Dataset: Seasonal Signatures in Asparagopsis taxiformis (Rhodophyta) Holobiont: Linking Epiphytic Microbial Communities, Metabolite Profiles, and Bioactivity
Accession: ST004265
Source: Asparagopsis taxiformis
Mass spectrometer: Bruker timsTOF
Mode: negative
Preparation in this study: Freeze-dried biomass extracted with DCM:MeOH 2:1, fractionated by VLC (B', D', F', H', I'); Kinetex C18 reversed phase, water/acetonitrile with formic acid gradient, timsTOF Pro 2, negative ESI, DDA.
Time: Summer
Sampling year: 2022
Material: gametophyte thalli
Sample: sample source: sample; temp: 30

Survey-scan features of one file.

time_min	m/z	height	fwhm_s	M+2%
0.11	264.9258	1.2e3	6	-
0.29	224.9164	1.6e3	5	-
0.31	262.9074	1.1e3	9	-
0.46	113.0242	2.2e3	15	-
0.50	272.9978	3.0e3	13	-
0.53	274.9951	2.9e3	21	-
0.53	348.9265	2.8e3	8	-
0.53	482.9856	2.7e3	8	-
0.56	178.9201	3.0e3	7	-
0.56	269.0135	2.9e3	13	-
0.56	479.0581	2.8e3	9	-
0.56	222.8928	2.8e3	7	-
0.56	224.8905	2.7e3	7	-
0.59	236.9928	2.9e3	15	-
0.59	144.9994	2.9e3	11	-
0.59	117.0045	2.9e3	10	-
0.59	241.0183	2.5e3	7	-
0.59	346.9978	2.2e3	8	-
0.59	129.0046	1.8e3	8	-
0.62	115.0252	2.9e3	12	-
0.62	360.9776	2.7e3	12	-
0.62	172.9945	2.6e3	13	-
0.62	318.9672	1.8e3	8	-
0.65	180.8422	2.3e3	14	-
0.65	178.8443	2.0e3	14	-
0.65	131.0026	1.8e3	7	-
0.65	330.9843	1.5e3	7	-
0.68	188.9720	2.4e3	12	-
0.68	101.0093	1.8e3	8	-
0.68	474.9920	1.6e3	7	-
0.80	170.9439	2.4e3	19	-
1.29	283.8826	1.3e3	24	-
1.35	190.9190	1.2e3	10	-
1.39	100.9732	1.3e3	20	-
1.42	148.9621	2.4e3	80	-
1.54	211.9183	1.3e3	10	-
1.65	256.8915	2.4e3	109	-
1.68	280.9054	1.7e3	96	-
1.85	298.9021	1.2e3	9	-
2.04	322.8631	2.0e3	108	-
2.20	346.8780	1.2e3	18	-
2.26	100.9732	1.7e3	67	-
2.28	206.9502	1.2e3	14	-
2.32	264.9261	1.5e3	28	-
2.35	305.8751	1.2e3	12	-
2.42	198.9542	1.7e3	38	-
2.62	262.9085	1.2e3	11	-
2.68	116.9507	2.0e3	245	-
2.69	306.8982	1.2e3	13	-
2.78	246.9297	1.2e3	6	-
2.95	198.9541	1.2e3	14	-
2.98	246.9298	1.1e3	10	-
3.07	176.9363	2.3e3	135	-
3.19	262.9076	1.5e3	10	-
3.21	198.9542	1.2e3	8	-
3.35	100.9730	1.3e3	24	-
3.38	346.8469	1.6e3	14	-
3.55	198.9544	1.3e3	15	-
3.76	264.9074	1.2e3	13	-
3.81	235.9054	2.1e3	169	-
3.83	346.8471	1.8e3	38	-
3.86	388.8350	1.8e3	177	-
3.88	361.8665	1.9e3	56	-
3.93	322.8633	1.6e3	59	-
3.95	264.9260	1.6e3	161	-
4.01	156.9433	2.7e3	272	-
4.07	308.8838	1.8e3	90	-
4.08	494.7995	1.3e3	10	-
4.14	370.8906	1.1e3	9	-
4.17	262.9077	1.8e3	130	-
4.19	174.9926	1.3e3	18	-
4.24	341.8696	1.4e3	28	-
4.26	330.8732	1.2e3	10	-
4.29	420.1881	2.9e3	7	-
4.39	198.9541	1.5e3	12	-
4.41	300.8955	1.5e3	6	-
4.43	306.8978	2.2e3	217	-
4.48	270.9430	1.2e3	8	-
4.50	291.8963	2.0e3	89	-
4.62	246.9302	2.0e3	136	-
4.62	262.9077	1.8e3	130	-
4.67	311.8926	1.6e3	50	-
4.70	204.9709	1.2e3	11	-
4.75	242.1764	2.7e3	12	-
4.75	344.8784	1.6e3	68	-
4.79	253.0931	1.3e3	7	-
4.80	253.1453	1.9e3	7	-
4.92	506.8333	1.6e3	21	-
4.92	376.9076	1.1e3	9	-
4.96	364.8741	1.7e3	85	-
4.98	252.7517	1.8e3	6	-
4.98	144.9650	1.5e3	75	-
5.00	410.7279	2.2e3	5	-
5.05	458.6735	2.7e3	7	-
5.05	190.8985	2.6e3	7	-
5.05	456.6754	2.0e3	6	-
5.05	276.1278	2.0e3	4	-
5.05	460.6718	1.8e3	4	-
5.06	192.8968	2.1e3	5	-
5.06	222.0329	1.8e3	5	-
5.06	270.9431	1.3e3	16	-
5.10	329.2336	1.9e3	13	-
5.19	299.0448	2.3e3	24	-
5.33	301.0524	2.3e3	29	-
5.33	462.2710	1.7e3	7	-
5.35	450.6428	2.7e3	7	-
5.37	448.6446	2.5e3	9	-
5.37	446.6472	1.8e3	4	-
5.37	241.0755	1.8e3	20	-
5.37	201.0259	1.4e3	12	-
5.43	480.1749	3.0e3	7	-
5.43	586.1396	1.6e3	4	-
5.43	500.1248	1.4e3	6	-
5.49	377.1588	2.0e3	5	-
5.60	544.5777	1.3e3	8	-
5.63	240.8333	2.1e3	4	-
5.63	262.9080	1.5e3	55	-
5.65	496.5905	3.1e3	7	-
5.65	310.9355	1.6e3	8	-
5.65	536.5850	1.4e3	10	-
5.73	270.9430	1.8e3	105	-
5.84	434.8455	2.5e3	64	-
5.84	246.9305	1.8e3	60	-
5.87	417.8571	1.6e3	12	-
5.91	310.8783	3.0e3	69	-
5.91	397.8606	1.2e3	23	-
5.94	500.8156	2.3e3	168	-
5.94	311.8928	1.8e3	59	-
5.94	253.0937	1.5e3	37	-
5.94	367.8836	1.5e3	15	-
5.99	344.8784	1.8e3	59	-
5.99	116.9507	1.3e3	27	-
6.03	144.9648	1.4e3	17	-
6.06	447.1356	2.1e3	4	-
6.06	347.8871	1.7e3	58	-
6.06	245.1549	1.4e3	6	-
6.08	308.1870	1.2e3	6	-
6.09	291.8963	1.9e3	60	-
6.11	166.9576	2.0e3	135	-
6.11	417.8575	1.4e3	17	-
6.16	364.8750	1.8e3	57	-
6.18	277.1813	2.7e3	8	-
6.21	269.2125	2.1e3	5	-
6.21	397.8602	1.3e3	7	-
6.23	572.5034	2.5e3	6	-
6.23	456.8350	2.4e3	66	-
6.27	612.7975	1.7e3	48	-
6.29	220.1469	1.8e3	5	-
6.31	184.9683	1.8e3	25	-
6.31	241.2176	1.7e3	24	-
6.35	310.9355	1.6e3	49	-
6.35	253.0936	1.3e3	14	-
6.36	188.1116	1.5e3	4	-
6.38	416.8425	2.9e3	82	-
6.38	367.8832	1.3e3	10	-
6.40	315.2545	2.7e3	10	-
6.41	506.8331	3.0e3	73	-
6.43	376.9073	1.7e3	61	-
6.43	352.8643	1.6e3	57	-
6.43	417.8569	1.6e3	6	-
6.45	204.9709	1.9e3	62	-
6.45	546.8260	1.4e3	41	-
6.45	246.8990	1.3e3	14	-
6.47	353.2008	2.9e3	6	-
6.47	244.9063	2.8e3	88	-
6.58	717.1752	3.0e3	5	-
6.58	144.9651	1.2e3	15	-
6.60	299.0453	2.3e3	8	-
6.63	236.1055	1.4e3	8	-
6.66	423.1405	2.2e3	9	-
6.66	467.0901	1.7e3	14	-
6.68	389.1987	2.4e3	6	-
6.68	513.0788	2.2e3	15	-
6.68	465.0922	1.6e3	12	-
6.72	435.2532	2.5e3	6	-
6.72	577.2690	2.3e3	7	-
6.76	295.2284	2.5e3	8	-
6.76	575.2514	2.0e3	4	-
6.78	328.8802	2.2e3	16	-
6.78	733.1734	1.9e3	4	-
6.80	416.8427	1.5e3	12	-
6.80	156.9432	1.4e3	7	-
6.82	649.3446	2.4e3	5	-
6.82	506.8330	2.2e3	14	-
6.82	288.8880	1.4e3	11	-
6.83	759.1915	2.9e3	14	-
6.83	350.8708	2.0e3	18	-
6.83	394.8514	2.0e3	14	-
6.83	735.1908	1.3e3	6	-
6.85	452.2786	2.3e3	5	-
6.85	144.9755	1.5e3	6	-
6.85	465.2626	1.1e3	4	-
6.87	469.2575	2.7e3	7	-
6.87	246.8990	1.6e3	9	-
6.89	194.9062	1.9e3	39	-
6.89	687.1802	1.3e3	8	-
6.91	269.2126	1.7e3	21	-
6.93	633.1961	1.5e3	5	-
7.00	274.1821	1.9e3	10	-
7.03	681.2520	1.6e3	6	-
